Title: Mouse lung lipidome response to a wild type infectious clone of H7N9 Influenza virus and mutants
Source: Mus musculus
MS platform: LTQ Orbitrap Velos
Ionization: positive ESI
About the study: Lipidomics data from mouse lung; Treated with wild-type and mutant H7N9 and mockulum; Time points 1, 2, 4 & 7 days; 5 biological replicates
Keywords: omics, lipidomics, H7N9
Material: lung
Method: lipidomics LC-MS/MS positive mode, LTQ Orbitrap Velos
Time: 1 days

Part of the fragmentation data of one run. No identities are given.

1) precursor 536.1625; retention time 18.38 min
99.0438: 54 / 149.0441: 592 / 167.0546: 143 / 173.0799: 337 / 184.0723: 164 / 221.0833: 116 / 223.0625: 91 / 225.0417: 54 / 239.0936: 53 / 266.2823: 51 / 281.0497: 763 / 299.0604: 999 / 320.9179: 67 / 326.9644: 65 / 341.0164: 104 / 344.9745: 238 / 358.8427: 59 / 359.0272: 161 / 364.2589: 71 / 415.0349: 412 / 417.8550: 219 / 476.8683: 165

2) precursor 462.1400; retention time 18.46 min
399.2699: 71 / 417.3679: 95 / 418.2730: 163 / 419.2684: 93 / 443.4536: 46 / 444.4268: 171 / 445.1532: 999

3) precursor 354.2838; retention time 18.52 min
103.0425: 999 / 175.1084: 682 / 337.2548: 300

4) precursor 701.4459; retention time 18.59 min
341.3618: 85 / 365.4445: 114 / 394.4112: 94 / 423.3697: 85 / 489.4161: 128 / 516.4829: 149 / 531.4182: 94 / 571.5120: 114 / 581.4111: 109 / 602.4493: 199 / 603.4604: 214 / 614.6656: 112 / 625.4287: 102 / 641.4572: 95 / 649.4590: 88 / 656.7094: 226 / 665.7039: 148 / 669.4971: 280 / 683.3284: 999 / 683.9695: 197 / 684.6001: 125 / 687.0756: 186

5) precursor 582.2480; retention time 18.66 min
244.9965: 79 / 321.0276: 188 / 377.0900: 669 / 433.1521: 999

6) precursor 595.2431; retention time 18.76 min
184.0475: 387 / 195.0711: 220 / 277.1765: 277 / 365.2467: 268 / 454.3828: 465 / 480.6672: 154 / 488.2534: 223 / 493.2202: 196 / 496.3973: 173 / 497.5224: 167 / 503.1917: 160 / 508.1983: 269 / 519.0723: 354 / 531.4773: 192 / 535.2970: 681 / 537.3078: 259 / 549.5369: 257 / 551.4858: 222 / 576.8704: 857 / 577.5978: 999 / 578.4093: 555 / 586.7233: 181

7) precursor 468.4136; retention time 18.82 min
155.0369: 68 / 306.1993: 108 / 322.3260: 60 / 327.2621: 148 / 405.3807: 57 / 423.3820: 216 / 424.3174: 59 / 425.3080: 92 / 436.4243: 999 / 437.4155: 204 / 450.3276: 629 / 451.4002: 251

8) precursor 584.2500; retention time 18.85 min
116.0702: 49 / 133.0854: 46 / 187.1431: 115 / 244.9965: 61 / 255.1798: 89 / 321.0277: 144 / 322.3091: 49 / 377.0895: 651 / 379.0947: 46 / 433.1518: 999 / 434.1553: 50 / 435.1573: 100

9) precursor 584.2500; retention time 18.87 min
433.1520: 999 / 434.1363: 72 / 435.1724: 107 / 539.2192: 197 / 567.4903: 114

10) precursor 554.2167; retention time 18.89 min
327.2295: 40 / 411.4245: 42 / 433.1407: 90 / 449.4250: 54 / 473.4775: 123 / 476.0690: 42 / 491.3427: 356 / 494.3814: 147 / 495.5740: 51 / 496.5158: 45 / 507.5274: 43 / 508.7091: 90 / 509.4169: 352 / 510.4024: 44 / 511.3803: 71 / 516.2935: 66 / 518.2683: 64 / 519.3707: 74 / 536.2694: 396 / 537.2848: 999

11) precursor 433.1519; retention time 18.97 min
245.0209: 100 / 320.9544: 238 / 322.9884: 102 / 335.3110: 51 / 377.1101: 999 / 377.9991: 44 / 415.3102: 87

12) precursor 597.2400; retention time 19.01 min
194.8479: 165 / 281.2852: 149 / 457.2499: 179 / 467.4228: 162 / 497.4197: 177 / 499.4651: 187 / 507.5665: 157 / 521.3804: 296 / 523.4267: 184 / 533.4084: 287 / 534.5056: 521 / 536.6638: 308 / 538.3989: 245 / 539.3828: 300 / 541.3065: 136 / 551.2999: 495 / 552.5717: 579 / 565.4062: 213 / 570.5689: 137 / 578.6506: 210 / 579.5258: 999 / 580.3891: 297

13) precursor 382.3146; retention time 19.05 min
87.1079: 59 / 103.0633: 999 / 175.1132: 476 / 308.2889: 54 / 321.9023: 84 / 337.2820: 375 / 339.0447: 76 / 340.1541: 58 / 346.2292: 71 / 364.2464: 397 / 365.3345: 169

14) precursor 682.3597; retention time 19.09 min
525.1764: 193 / 581.2395: 999 / 637.3019: 467

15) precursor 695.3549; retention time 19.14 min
184.0800: 470 / 194.9360: 192 / 509.4946: 139 / 510.4476: 304 / 551.6076: 223 / 597.5026: 170 / 610.4592: 129 / 613.5117: 108 / 632.0001: 119 / 632.6298: 240 / 635.6090: 492 / 636.6160: 158 / 637.4835: 125 / 645.6293: 454 / 649.6689: 243 / 659.4217: 209 / 660.5660: 172 / 662.5925: 665 / 663.6249: 365 / 676.4913: 305 / 677.5394: 999 / 678.5127: 152

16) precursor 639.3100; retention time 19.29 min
147.1165: 101 / 148.1200: 67 / 184.0723: 225 / 239.0460: 68 / 240.0477: 49 / 337.0225: 284 / 338.0258: 343 / 339.0270: 218 / 393.0846: 247 / 394.0875: 337 / 395.0899: 251 / 470.1194: 119 / 471.1204: 147 / 525.1807: 50 / 526.1805: 378 / 527.1835: 739 / 582.2422: 261 / 583.2460: 999

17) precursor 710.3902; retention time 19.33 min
184.0654: 406 / 341.2286: 145 / 355.1004: 123 / 395.4406: 176 / 431.3189: 151 / 492.3021: 182 / 525.5884: 643 / 551.5178: 204 / 569.3863: 226 / 605.5278: 140 / 620.5344: 128 / 623.3050: 433 / 624.3466: 167 / 632.7510: 127 / 647.5826: 440 / 648.5742: 176 / 650.6763: 487 / 665.3811: 434 / 678.5131: 424 / 692.0338: 285 / 692.6450: 999 / 693.7103: 230

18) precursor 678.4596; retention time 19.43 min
124.9988: 46 / 141.9317: 43 / 184.0723: 999 / 308.6970: 44 / 539.3961: 48 / 615.8351: 44

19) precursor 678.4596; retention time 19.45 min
184.0114: 113 / 454.9230: 45 / 493.3928: 251 / 537.4888: 62 / 580.5575: 66 / 615.5424: 76 / 618.3901: 54 / 620.4496: 999 / 622.3040: 60 / 634.5254: 80 / 660.4387: 397 / 661.4854: 299

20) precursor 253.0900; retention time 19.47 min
121.0947: 58 / 123.0918: 70 / 137.1089: 48 / 139.1065: 47 / 169.0112: 75 / 177.0478: 70 / 193.0180: 174 / 195.0575: 185 / 197.0934: 94 / 207.2294: 227 / 209.1614: 55 / 210.9322: 462 / 217.1853: 290 / 225.1755: 49 / 235.1278: 999 / 236.1636: 50

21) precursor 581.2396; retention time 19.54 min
147.1166: 80 / 239.0464: 91 / 295.1091: 40 / 337.0233: 409 / 393.0858: 584 / 394.0892: 76 / 469.1166: 281 / 470.1200: 55 / 525.1791: 999 / 526.1829: 237 / 581.2413: 992

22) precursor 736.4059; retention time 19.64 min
184.0119: 999 / 185.0478: 137 / 186.0582: 50 / 551.5414: 217 / 637.4376: 403 / 638.5922: 80 / 679.0071: 101 / 692.6039: 114 / 718.4476: 248 / 719.1560: 371

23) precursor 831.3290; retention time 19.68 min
116.9676: 464 / 177.1854: 61 / 184.0723: 829 / 185.0753: 57 / 195.0350: 999 / 218.1819: 50 / 296.3133: 60 / 372.1605: 52 / 469.1068: 77 / 526.1584: 84 / 581.2281: 89 / 659.2740: 78 / 788.5933: 62 / 815.8450: 61

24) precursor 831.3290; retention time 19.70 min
183.9903: 42 / 194.9305: 999 / 645.5349: 210 / 646.6256: 188 / 659.4238: 69 / 771.3309: 41 / 795.7820: 41 / 812.5778: 179 / 813.6125: 153

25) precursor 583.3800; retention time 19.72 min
147.1163: 63 / 148.1195: 45 / 219.1734: 160 / 239.0459: 57 / 240.0494: 50 / 337.0227: 189 / 338.0260: 252 / 339.0274: 223 / 393.0850: 128 / 394.0883: 292 / 395.0903: 326 / 470.1190: 123 / 471.1212: 261 / 526.1816: 236 / 527.1838: 999

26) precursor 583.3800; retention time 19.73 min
219.1983: 137 / 526.2922: 310 / 527.2304: 999 / 527.9268: 57

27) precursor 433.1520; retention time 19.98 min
215.0578: 78 / 223.0053: 44 / 244.9356: 43 / 271.1558: 108 / 279.0511: 221 / 320.9580: 253 / 322.9736: 56 / 335.1264: 999 / 377.0616: 701 / 415.2752: 46

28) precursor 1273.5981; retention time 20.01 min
525.2605: 169 / 581.3589: 360 / 637.3422: 999

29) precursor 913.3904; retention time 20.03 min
643.7013: 200 / 651.2585: 167 / 653.5315: 321 / 695.4655: 280 / 707.2867: 175 / 712.5709: 187 / 728.5480: 773 / 729.6931: 190 / 735.5574: 248 / 786.8740: 258 / 825.5089: 259 / 836.6509: 204 / 837.6906: 218 / 842.9229: 181 / 853.7102: 397 / 854.7001: 222 / 856.8408: 174 / 868.6677: 255 / 869.5416: 193 / 877.8885: 177 / 894.7819: 472 / 895.6619: 999

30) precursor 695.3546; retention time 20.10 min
270.7647: 236 / 325.1100: 178 / 413.1786: 186 / 447.5168: 240 / 474.4433: 237 / 479.3539: 157 / 510.5341: 460 / 551.5186: 258 / 552.7775: 369 / 571.5548: 170 / 585.5931: 255 / 596.3651: 161 / 597.6226: 549 / 621.4025: 999 / 622.4030: 945 / 629.6617: 255 / 635.8062: 308 / 650.3516: 173 / 676.8094: 273 / 677.5903: 699 / 678.2605: 296 / 687.2050: 200

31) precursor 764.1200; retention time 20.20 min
184.0242: 971 / 185.0823: 100 / 497.2015: 94 / 577.5504: 115 / 578.7035: 429 / 579.5583: 962 / 621.5979: 152 / 622.5386: 100 / 623.6348: 413 / 663.4730: 133 / 664.6780: 142 / 665.5455: 184 / 666.6139: 193 / 703.7357: 169 / 704.5101: 441 / 705.5118: 263 / 714.5822: 129 / 718.8839: 139 / 728.5664: 248 / 732.4897: 113 / 745.5874: 455 / 746.5404: 999

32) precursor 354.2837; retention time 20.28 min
103.0080: 999 / 175.0597: 733 / 309.2420: 45 / 319.3216: 41 / 336.2739: 148 / 337.2300: 476

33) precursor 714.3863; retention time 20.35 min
181.0253: 45 / 283.1082: 42 / 313.1188: 121 / 369.1813: 530 / 557.2039: 318 / 613.2665: 999 / 669.3289: 957

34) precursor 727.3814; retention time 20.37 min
144.1709: 57 / 148.8405: 58 / 184.0724: 320 / 186.0201: 71 / 219.1718: 103 / 335.0493: 60 / 359.1411: 67 / 369.1824: 457 / 403.4628: 62 / 437.7319: 64 / 490.3592: 57 / 499.7100: 74 / 523.3129: 67 / 557.2048: 183 / 605.7446: 65 / 607.5671: 145 / 613.2662: 837 / 616.7820: 60 / 629.5439: 120 / 669.3272: 999 / 678.4415: 58

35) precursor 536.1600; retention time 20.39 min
104.1066: 69 / 147.0649: 46 / 149.0442: 653 / 167.0547: 128 / 184.0723: 146 / 221.0836: 130 / 223.0627: 95 / 225.0418: 57 / 239.0941: 55 / 281.0500: 729 / 299.0605: 999 / 320.9182: 47 / 326.9639: 71 / 341.0159: 87 / 344.9750: 300 / 358.8429: 50 / 359.0271: 141 / 415.0349: 291 / 417.8559: 199 / 476.8688: 105

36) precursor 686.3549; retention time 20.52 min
149.0443: 104 / 184.0723: 999 / 221.0834: 113 / 225.0419: 83 / 285.0089: 42 / 341.0162: 91 / 342.0183: 71 / 343.0146: 92 / 355.0681: 112 / 356.0710: 50 / 357.0652: 83 / 359.0263: 164 / 360.0290: 80 / 361.0241: 189 / 429.0887: 46 / 431.0835: 94

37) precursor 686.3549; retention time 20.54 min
184.1052: 190 / 341.0749: 123 / 341.9834: 123 / 343.0358: 153 / 355.1479: 191 / 356.1766: 45 / 357.1270: 100 / 371.1738: 95 / 429.1701: 429 / 430.1166: 363 / 431.1034: 999 / 432.2253: 155 / 545.4918: 80 / 546.5364: 207 / 587.7923: 53 / 598.4843: 45 / 626.3152: 52 / 641.4105: 77 / 650.5607: 61 / 654.5037: 47 / 668.7360: 314 / 669.4362: 695

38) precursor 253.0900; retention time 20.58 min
125.1288: 81 / 137.1199: 64 / 141.1292: 49 / 151.1312: 69 / 155.1014: 46 / 165.1334: 63 / 169.0644: 176 / 171.1373: 55 / 175.0593: 76 / 192.9686: 258 / 195.0220: 322 / 197.0870: 124 / 207.2487: 122 / 209.2287: 60 / 211.0088: 570 / 217.2109: 212 / 217.8227: 62 / 225.1440: 82 / 235.1703: 999 / 236.0779: 72

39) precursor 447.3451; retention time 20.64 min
141.0342: 524 / 149.0491: 98 / 289.1493: 710 / 307.2415: 330 / 341.0514: 47 / 387.4160: 88 / 391.0656: 76 / 402.3397: 80 / 429.2600: 334 / 430.4258: 107 / 431.1240: 999

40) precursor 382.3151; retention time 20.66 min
103.0547: 999 / 175.0619: 563 / 222.2219: 47 / 319.2034: 45 / 321.9465: 53 / 337.2754: 297 / 340.2584: 59 / 346.2655: 86 / 364.3660: 399 / 365.2798: 194

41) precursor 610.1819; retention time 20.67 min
149.0441: 173 / 184.0723: 410 / 185.0760: 59 / 221.0832: 274 / 239.0936: 116 / 281.0498: 137 / 285.0083: 317 / 299.0606: 213 / 344.9749: 52 / 355.0683: 999 / 400.9829: 109 / 415.0354: 85 / 418.9936: 56

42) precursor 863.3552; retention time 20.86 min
116.9676: 370 / 184.0724: 82 / 195.0350: 999 / 207.9965: 101

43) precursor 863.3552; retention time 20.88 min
194.9670: 163 / 208.0410: 60 / 656.8129: 45 / 669.3706: 999 / 677.6365: 42 / 678.6456: 213 / 775.7673: 72 / 776.6414: 114 / 827.6194: 44 / 845.6510: 271 / 846.7333: 198

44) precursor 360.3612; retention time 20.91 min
119.1007: 100 / 240.2420: 115 / 268.2945: 638 / 297.0896: 170 / 300.1450: 54 / 315.1751: 329 / 325.1791: 48 / 342.2811: 999 / 343.2794: 128

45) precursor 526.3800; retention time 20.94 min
104.1066: 445 / 105.1100: 149 / 184.0724: 999 / 185.0761: 376 / 186.0767: 266 / 283.2623: 51 / 470.1197: 42 / 508.3636: 91 / 526.3745: 142

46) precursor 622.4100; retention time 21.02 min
184.0047: 999 / 481.3951: 72 / 559.5168: 42 / 562.2883: 44 / 566.3320: 72 / 577.5852: 191 / 578.4548: 314 / 604.4891: 102

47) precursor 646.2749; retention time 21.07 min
184.0651: 157 / 225.9754: 898 / 289.0122: 70 / 305.9314: 277 / 346.0756: 99 / 389.2708: 317 / 390.2317: 103 / 487.5490: 77 / 505.4985: 365 / 506.3977: 826 / 507.2644: 74 / 524.9664: 99 / 544.4189: 133 / 586.4143: 143 / 587.4456: 104 / 588.4496: 91 / 602.4887: 870 / 627.7893: 136 / 628.4116: 999 / 629.4201: 150 / 637.1964: 637 / 638.0627: 160

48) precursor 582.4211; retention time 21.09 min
283.2629: 46 / 371.1780: 72 / 441.4354: 100 / 519.4814: 207 / 522.3887: 49 / 524.3921: 370 / 525.2730: 118 / 526.2182: 999 / 527.2538: 92 / 537.4299: 158 / 564.4044: 242 / 565.5149: 187

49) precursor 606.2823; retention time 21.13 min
265.2012: 70 / 321.9507: 387 / 364.2975: 88 / 465.4141: 51 / 516.2451: 136 / 546.3377: 58 / 548.3755: 44 / 588.3002: 999

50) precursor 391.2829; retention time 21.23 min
113.1117: 341 / 148.9769: 850 / 167.0086: 232 / 195.1308: 54 / 261.0142: 235 / 279.1483: 999 / 373.3068: 108

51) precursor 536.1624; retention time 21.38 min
104.1066: 63 / 149.0442: 568 / 167.0547: 129 / 184.0724: 133 / 221.0834: 124 / 223.0625: 86 / 225.0422: 42 / 239.0935: 60 / 281.0500: 742 / 299.0606: 999 / 326.9644: 68 / 341.0162: 96 / 344.9749: 261 / 359.0271: 152 / 415.0351: 372 / 417.8556: 129 / 476.8687: 98

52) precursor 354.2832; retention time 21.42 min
103.0707: 999 / 175.0680: 760 / 309.3036: 42 / 336.2542: 169 / 337.2348: 407

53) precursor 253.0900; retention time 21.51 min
141.1390: 44 / 151.1899: 61 / 169.1180: 66 / 176.9549: 71 / 189.1968: 66 / 193.0586: 96 / 195.0635: 311 / 197.1098: 109 / 211.0190: 962 / 211.8555: 87 / 217.2212: 356 / 225.1184: 77 / 235.2212: 999 / 236.0630: 63

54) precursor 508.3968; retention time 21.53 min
307.1637: 205 / 367.3326: 172 / 445.3238: 999 / 448.3128: 68 / 449.3170: 42 / 463.3023: 294 / 490.4167: 62

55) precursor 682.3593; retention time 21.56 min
104.1067: 43 / 184.0725: 466 / 185.0764: 87 / 337.0222: 78 / 393.0853: 172 / 469.1128: 55 / 525.1774: 480 / 581.2403: 999 / 637.3004: 94

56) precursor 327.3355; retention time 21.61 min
98.9838: 999 / 174.9913: 218 / 233.0348: 55

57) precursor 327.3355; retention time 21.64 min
174.9032: 101 / 250.9485: 999 / 251.8074: 64 / 253.1340: 110 / 267.1400: 93 / 285.2240: 86 / 295.3098: 53 / 309.2155: 208 / 310.0489: 53

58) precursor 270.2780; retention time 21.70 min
158.1238: 190 / 169.0927: 44 / 192.1990: 81 / 225.1325: 76 / 228.0648: 51 / 234.1935: 135 / 235.1666: 56 / 252.1477: 999 / 253.1887: 592

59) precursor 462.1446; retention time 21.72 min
341.2341: 47 / 381.1750: 52 / 399.1967: 78 / 402.3105: 41 / 417.2818: 77 / 443.3682: 130 / 444.4488: 249 / 445.1352: 999

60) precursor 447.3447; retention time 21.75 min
99.0434: 191 / 124.9849: 45 / 141.0149: 712 / 149.0019: 61 / 288.1637: 102 / 289.0804: 951 / 307.1144: 338 / 311.3863: 80 / 313.3184: 43 / 343.0807: 49 / 384.3211: 111 / 387.3281: 117 / 389.1516: 47 / 391.1724: 53 / 401.4540: 47 / 402.3036: 119 / 403.2675: 196 / 412.4595: 40 / 429.3842: 415 / 430.3080: 121 / 431.0432: 999

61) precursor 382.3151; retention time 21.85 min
103.0996: 999 / 175.0164: 552 / 284.2998: 49 / 308.2590: 54 / 326.2901: 40 / 337.3189: 399 / 338.1330: 64 / 364.2782: 682 / 365.3009: 130

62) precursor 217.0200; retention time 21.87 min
115.1286: 62 / 147.0807: 166 / 155.1322: 454 / 157.1585: 655 / 158.1512: 179 / 159.1009: 75 / 161.1929: 147 / 171.1015: 41 / 173.0699: 898 / 174.9668: 55 / 175.9928: 999 / 189.2060: 114 / 198.9770: 799

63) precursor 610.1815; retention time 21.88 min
149.0441: 169 / 167.0547: 42 / 184.0723: 138 / 221.0832: 289 / 239.0934: 139 / 266.9975: 47 / 281.0496: 150 / 285.0082: 308 / 299.0604: 208 / 344.9744: 57 / 355.0682: 999 / 400.9825: 115 / 415.0351: 90 / 418.9922: 75
